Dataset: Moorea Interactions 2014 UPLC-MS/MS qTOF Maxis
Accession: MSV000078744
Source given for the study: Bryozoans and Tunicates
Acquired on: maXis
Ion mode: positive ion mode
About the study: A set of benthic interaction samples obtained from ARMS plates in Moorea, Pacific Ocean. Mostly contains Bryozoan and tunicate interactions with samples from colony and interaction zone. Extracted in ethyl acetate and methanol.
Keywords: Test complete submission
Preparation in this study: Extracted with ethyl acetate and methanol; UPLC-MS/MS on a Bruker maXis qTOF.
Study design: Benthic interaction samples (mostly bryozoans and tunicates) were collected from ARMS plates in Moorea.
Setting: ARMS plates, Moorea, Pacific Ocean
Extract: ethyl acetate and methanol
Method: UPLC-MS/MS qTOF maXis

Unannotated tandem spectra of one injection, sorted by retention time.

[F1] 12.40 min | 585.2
95.0 10, 153.0 12, 158.9 23, 174.8 10, 175.8 11, 226.8 53, 227.8 11, 242.8 10, 247.0 13, 279.0 11, 301.2 12, 447.0 10, 488.5 14, 546.1 11, 583.1 10, 583.2 17, 585.0 20, 585.2 100

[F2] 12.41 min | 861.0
85.6 30, 142.2 29, 226.8 48, 345.0 26, 381.1 28, 408.0 29, 430.6 35, 446.0 26, 501.0 27, 731.0 41, 790.1 29, 791.1 43, 858.0 43, 858.1 48, 859.1 41, 859.1 33, 861.0 100, 861.2 28

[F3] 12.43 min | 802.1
128.2 25, 147.0 23, 147.5 24, 184.0 27, 226.8 100, 352.7 23, 362.7 41, 381.1 26, 498.6 26, 598.1 26, 663.1 26, 669.2 23, 734.1 31, 743.0 28, 745.0 23, 798.1 33, 800.1 30, 802.1 50

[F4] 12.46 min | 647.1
158.9 32, 179.1 31, 225.5 32, 226.8 100, 243.8 27, 249.0 41, 362.7 50, 378.8 26, 440.9 27, 440.9 27, 512.9 27, 579.0 29, 643.2 28, 644.1 27, 644.2 34, 644.4 36, 645.0 27, 647.1 90

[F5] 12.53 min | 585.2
121.0 21, 158.9 38, 226.8 31, 235.0 29, 243.8 50, 284.5 25, 340.9 20, 345.1 20, 417.1 23, 459.0 21, 465.2 25, 492.5 25, 499.1 32, 518.1 32, 570.1 18, 583.2 38, 585.0 21, 585.2 100

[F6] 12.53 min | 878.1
149.0 35, 150.0 32, 158.9 31, 226.8 81, 240.0 32, 284.1 32, 338.8 45, 362.7 34, 378.7 29, 430.6 34, 442.9 33, 566.5 30, 577.0 30, 592.0 44, 607.5 32, 702.5 30, 876.1 43, 878.1 100

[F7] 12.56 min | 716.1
179.0 41, 226.8 91, 242.8 70, 339.1 78, 339.1 44, 340.1 40, 340.1 44, 378.0 52, 389.1 46, 647.1 100, 648.2 55, 655.0 80, 656.0 42, 713.0 46, 713.2 78, 714.1 58, 714.2 56, 716.2 55

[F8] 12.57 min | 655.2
109.0 14, 134.8 12, 150.0 16, 158.9 12, 226.8 14, 237.0 12, 263.0 17, 277.0 12, 284.1 19, 300.1 13, 311.8 14, 373.9 13, 379.0 15, 518.1 14, 651.1 13, 652.9 15, 653.2 24, 655.2 100

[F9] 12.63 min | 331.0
144.2 4, 173.2 4, 182.9 21, 187.8 21, 247.9 20, 272.9 26, 281.9 20, 313.9 21, 329.0 24, 330.9 18, 331.0 100

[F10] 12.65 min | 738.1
91.1 36, 139.0 42, 158.9 54, 163.9 64, 165.0 37, 188.9 34, 199.1 39, 226.8 100, 310.9 35, 430.6 71, 464.9 41, 533.2 37, 667.2 41, 696.0 37, 697.1 46, 735.0 36, 738.0 56, 738.1 34

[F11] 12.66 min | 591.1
193.0 23, 193.0 24, 194.0 25, 207.3 28, 216.9 26, 226.8 24, 250.1 23, 262.1 24, 277.0 20, 283.1 23, 296.1 27, 312.1 41, 461.1 23, 572.1 21, 588.0 21, 588.1 31, 591.0 29, 591.1 100

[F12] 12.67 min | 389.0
83.7 33, 103.9 30, 125.0 24, 166.0 29, 178.9 36, 206.0 22, 230.7 19, 241.0 18, 260.9 20, 277.0 29, 289.0 16, 322.9 31, 330.0 17, 331.0 26, 333.9 16, 386.9 18, 387.0 18, 389.0 100

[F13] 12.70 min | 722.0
131.0 30, 184.5 30, 193.1 30, 226.8 100, 273.0 27, 294.7 29, 302.3 30, 318.9 27, 328.8 30, 333.9 32, 359.0 85, 364.0 46, 443.6 31, 452.8 29, 547.0 34, 591.1 29, 685.0 79, 720.2 27

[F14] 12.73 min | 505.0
56.0 22, 75.9 26, 134.9 23, 177.6 28, 235.0 43, 237.0 24, 239.0 25, 299.0 29, 303.0 24, 333.1 23, 364.9 23, 397.4 22, 436.9 30, 443.0 22, 446.9 29, 502.9 47, 503.0 23, 505.0 100

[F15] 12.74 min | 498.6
73.1 10, 78.3 15, 90.9 19, 144.7 10, 158.5 12, 158.9 100, 223.0 8, 226.8 56, 248.9 12, 266.0 8, 369.1 11, 429.0 11, 495.0 11, 495.9 11, 496.0 22, 496.0 16, 496.5 13, 498.9 9

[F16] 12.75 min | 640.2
52.5 28, 129.0 38, 165.0 30, 169.0 31, 178.9 28, 200.9 31, 226.8 28, 228.8 32, 232.7 34, 272.1 31, 311.1 36, 312.1 29, 365.0 30, 575.9 32, 605.1 30, 637.0 33, 640.2 100, 640.4 28

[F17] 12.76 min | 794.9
129.0 13, 136.0 11, 158.9 100, 165.0 12, 166.9 11, 174.9 13, 183.9 44, 226.8 63, 227.8 14, 348.2 15, 362.7 14, 468.1 12, 557.1 11, 726.2 11, 749.0 11, 791.0 16, 795.1 14, 795.2 14

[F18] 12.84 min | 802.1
139.0 42, 184.0 85, 226.8 69, 281.0 48, 362.7 97, 430.6 94, 446.6 43, 498.6 58, 566.5 68, 600.5 42, 600.8 46, 620.1 42, 740.9 45, 743.0 50, 800.0 72, 800.1 51, 800.2 63, 802.0 100

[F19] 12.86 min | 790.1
90.4 29, 105.1 23, 183.9 32, 226.8 63, 310.7 27, 378.6 24, 424.0 29, 430.6 26, 515.6 30, 585.1 26, 729.0 30, 729.1 29, 731.0 100, 732.0 40, 787.1 62, 788.0 43, 790.0 60, 790.4 23

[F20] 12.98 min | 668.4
123.0 36, 158.9 71, 181.0 25, 226.8 96, 256.8 25, 277.0 31, 294.8 27, 362.7 62, 379.6 30, 432.5 31, 441.0 27, 464.9 100, 566.5 28, 594.0 29, 637.9 26, 665.1 27, 666.2 55, 668.2 38

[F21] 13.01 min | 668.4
160.9 37, 226.8 100, 226.8 36, 265.8 49, 276.7 36, 277.7 42, 289.0 36, 324.9 35, 362.7 40, 403.7 35, 425.0 50, 430.6 58, 447.6 52, 498.6 38, 544.8 36, 635.4 37, 666.9 36, 668.2 60

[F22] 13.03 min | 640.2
75.7 27, 158.8 32, 226.8 61, 226.8 26, 228.8 25, 264.9 31, 283.1 33, 311.1 32, 312.1 38, 329.0 26, 402.6 27, 410.0 28, 436.9 30, 439.5 24, 445.0 28, 636.9 36, 640.1 35, 640.1 100

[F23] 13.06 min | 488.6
123.0 33, 127.3 25, 218.8 31, 226.8 100, 230.8 51, 277.0 27, 277.0 32, 290.7 26, 308.7 24, 375.0 27, 417.1 25, 428.0 26, 429.0 30, 486.0 25, 487.0 42, 487.0 53, 488.9 26, 488.9 39

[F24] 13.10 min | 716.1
71.9 15, 184.0 36, 226.8 38, 274.8 18, 286.8 18, 325.1 16, 339.1 100, 340.1 29, 358.4 20, 464.9 20, 509.2 23, 576.2 17, 577.2 15, 655.0 46, 656.0 20, 712.2 15, 714.1 23, 716.1 15

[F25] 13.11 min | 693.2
115.0 57, 135.0 23, 158.9 46, 184.0 100, 216.8 47, 226.8 52, 254.9 25, 293.1 23, 294.8 24, 362.7 31, 364.0 23, 379.1 50, 397.1 55, 416.1 24, 490.9 23, 592.5 23, 693.1 65, 693.2 40

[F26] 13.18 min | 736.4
133.0 12, 158.8 20, 183.9 24, 226.8 100, 242.7 17, 294.7 23, 328.0 16, 359.0 58, 360.0 17, 362.7 41, 363.7 13, 378.0 34, 430.6 59, 446.6 12, 481.9 13, 498.5 27, 566.5 31, 595.1 23

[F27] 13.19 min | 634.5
57.2 2, 158.8 20, 226.8 100, 227.8 6, 228.8 2, 249.0 2, 294.7 7, 362.6 14, 363.6 2, 430.5 3, 508.1 2

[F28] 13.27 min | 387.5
145.1 25, 214.8 46, 225.9 26, 232.8 99, 249.9 26, 250.8 48, 260.5 30, 285.0 84, 303.0 25, 304.0 31, 319.0 24, 321.0 38, 324.1 30, 341.0 100, 342.0 68, 347.1 25, 355.6 29, 360.0 25

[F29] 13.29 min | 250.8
46.4 23, 71.0 26, 103.4 24, 123.8 24, 140.8 33, 158.8 100, 173.8 30, 175.9 23, 176.8 46, 180.8 22, 188.3 23, 194.8 23, 205.8 24, 206.8 23, 208.3 21, 220.7 23, 227.9 28, 238.8 22

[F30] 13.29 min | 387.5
179.9 15, 214.8 27, 222.8 18, 232.8 31, 236.9 16, 285.0 18, 293.0 20, 299.5 16, 303.0 26, 319.0 20, 324.1 18, 325.0 17, 333.7 17, 337.4 17, 341.0 100, 342.0 68, 359.0 23, 365.7 16

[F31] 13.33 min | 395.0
148.9 68, 156.4 68, 178.9 70, 252.3 69, 252.5 72, 254.5 75, 270.0 73, 270.5 69, 310.2 69, 329.7 75, 345.9 69, 346.7 80, 360.6 73, 361.0 91, 362.7 73, 372.0 72, 386.5 100, 395.0 73

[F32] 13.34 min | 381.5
125.0 40, 150.9 38, 180.8 41, 197.0 37, 204.8 41, 214.8 51, 264.1 100, 265.8 37, 281.7 46, 282.2 43, 314.7 38, 322.7 41, 330.9 38, 330.9 39, 335.7 37, 335.9 39, 341.0 71, 368.5 41

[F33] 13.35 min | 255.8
71.7 23, 84.9 22, 102.1 17, 140.0 20, 140.0 26, 147.0 18, 158.8 100, 164.9 22, 169.9 23, 176.8 17, 194.8 22, 198.8 28, 204.8 19, 206.8 27, 226.8 21, 236.7 16, 250.8 26, 256.0 27

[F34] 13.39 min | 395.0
138.4 62, 139.2 64, 184.0 100, 185.0 50, 238.0 52, 252.5 58, 261.5 78, 281.5 51, 283.3 50, 302.1 61, 326.7 50, 327.2 60, 337.0 69, 349.6 65, 361.6 55, 371.8 49, 388.5 51, 393.0 50

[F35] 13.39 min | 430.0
123.0 46, 155.1 49, 164.9 63, 175.0 47, 215.8 56, 222.9 51, 257.5 52, 317.0 46, 320.9 55, 352.0 47, 384.6 49, 387.1 47, 409.0 100, 410.5 51, 412.5 48, 421.0 54, 422.0 63, 430.0 61

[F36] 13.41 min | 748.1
45.2 12, 68.4 11, 76.0 11, 82.8 11, 99.0 11, 108.0 12, 181.8 12, 183.1 11, 184.0 100, 252.6 12, 388.5 12, 407.9 11, 561.2 11, 563.2 36, 564.2 20, 565.2 10, 566.2 16, 658.4 11

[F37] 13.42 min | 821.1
60.6 24, 89.6 16, 101.6 14, 123.4 22, 126.0 18, 166.0 17, 180.2 14, 184.0 100, 185.0 14, 204.0 15, 343.0 19, 344.9 18, 370.0 20, 521.9 20, 564.9 14, 650.3 14, 748.2 17, 761.0 14

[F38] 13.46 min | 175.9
83.1 68, 89.7 68, 106.9 58, 112.9 56, 120.8 45, 120.9 100, 121.9 44, 122.9 61, 131.9 64, 138.9 56, 139.9 49, 143.9 56, 152.9 88, 152.9 56, 156.9 58, 158.9 52, 169.8 53, 175.9 58

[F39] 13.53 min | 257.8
64.5 38, 104.9 47, 142.9 48, 172.9 39, 182.8 37, 194.3 40, 194.8 42, 198.8 89, 199.8 54, 200.8 43, 201.3 41, 208.8 42, 216.8 46, 217.8 39, 229.7 50, 234.8 100, 250.6 48, 252.8 49

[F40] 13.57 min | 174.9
96.8 51, 110.9 25, 111.0 27, 116.9 31, 120.9 35, 124.9 32, 138.9 33, 139.9 38, 145.0 42, 148.8 37, 156.9 42, 163.9 45, 174.9 100

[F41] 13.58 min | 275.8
104.8 20, 137.9 20, 186.8 20, 198.4 23, 198.8 100, 200.8 20, 201.8 29, 203.1 25, 216.8 74, 217.8 35, 230.8 24, 234.8 93, 235.8 34, 236.8 42, 242.3 22, 244.8 22, 252.8 22, 271.8 31

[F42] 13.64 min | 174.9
62.7 35, 107.3 32, 113.9 26, 116.9 57, 120.9 43, 122.9 32, 133.0 23, 135.0 29, 138.2 20, 138.9 74, 140.9 31, 154.8 37, 156.8 20, 156.9 86, 156.9 31, 160.9 29, 168.9 26, 174.9 100

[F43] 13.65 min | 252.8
85.2 34, 121.8 45, 134.9 48, 138.9 38, 146.9 39, 149.0 43, 158.8 36, 168.9 36, 169.8 41, 174.9 38, 183.8 37, 198.8 64, 199.8 35, 216.8 36, 217.3 40, 217.8 34, 234.8 100, 235.8 37

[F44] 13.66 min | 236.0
93.2 45, 104.9 69, 106.9 43, 130.9 54, 132.9 41, 138.9 48, 156.9 91, 160.8 40, 162.8 42, 166.8 45, 167.3 58, 168.9 59, 180.8 47, 183.8 42, 198.8 100, 216.8 55, 221.8 61, 231.8 52

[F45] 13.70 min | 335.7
168.9 41, 189.3 50, 224.0 51, 229.8 55, 242.8 42, 251.0 43, 258.7 71, 259.7 46, 265.7 44, 266.3 40, 276.7 64, 280.9 43, 290.7 50, 294.7 100, 296.7 50, 299.7 46, 311.0 47, 313.0 53

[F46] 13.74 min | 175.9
92.6 25, 94.4 25, 116.5 26, 120.9 25, 129.8 37, 131.9 38, 131.9 21, 138.8 29, 138.9 36, 150.9 35, 150.9 36, 154.8 40, 156.9 100, 156.9 32, 157.9 43, 158.9 41, 159.2 30, 175.9 53

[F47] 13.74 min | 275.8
50.9 26, 67.3 23, 69.3 22, 116.9 23, 134.9 26, 158.8 23, 160.8 27, 179.3 20, 181.7 23, 181.8 20, 198.8 28, 210.8 23, 216.1 21, 216.8 92, 217.8 22, 234.3 21, 234.8 100, 235.8 40

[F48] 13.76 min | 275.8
109.0 15, 115.9 17, 140.8 16, 157.0 21, 166.8 17, 168.8 24, 184.8 27, 195.8 19, 198.8 93, 214.8 16, 216.8 16, 216.8 68, 217.8 15, 218.2 15, 218.8 20, 234.8 100, 235.8 32, 236.8 22

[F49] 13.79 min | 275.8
156.9 26, 179.5 22, 180.8 21, 183.8 30, 198.0 16, 198.8 59, 211.8 17, 216.8 100, 217.8 16, 227.7 16, 234.8 56, 234.8 23, 236.8 21, 240.3 16, 243.8 17, 252.8 20, 252.8 17, 254.7 17

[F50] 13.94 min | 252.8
71.8 27, 89.5 31, 101.7 24, 116.9 32, 152.9 24, 165.8 38, 168.8 34, 174.9 29, 183.8 47, 185.8 32, 194.8 36, 196.8 27, 198.8 100, 203.9 35, 216.8 56, 217.8 24, 234.8 91, 252.8 35

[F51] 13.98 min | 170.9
68.9 50, 92.5 32, 104.9 30, 109.9 48, 110.9 39, 116.9 61, 128.9 40, 129.9 100, 133.9 60, 134.9 92, 136.8 32, 136.8 34, 143.0 31, 145.4 34, 147.3 49, 147.9 54, 152.9 39, 170.8 34

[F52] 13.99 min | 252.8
52.9 19, 71.0 19, 97.4 17, 142.9 18, 158.8 20, 168.8 24, 182.8 19, 183.8 21, 196.7 17, 198.8 29, 200.8 20, 203.8 23, 208.8 17, 216.8 24, 217.8 26, 234.8 100, 234.8 20, 235.8 21

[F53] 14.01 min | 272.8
46.0 29, 105.0 27, 156.9 31, 158.8 44, 173.9 26, 176.8 50, 181.8 43, 196.8 30, 198.4 23, 198.8 100, 218.8 29, 225.9 46, 228.8 34, 234.8 92, 240.8 45, 251.7 32, 251.8 24, 252.8 26
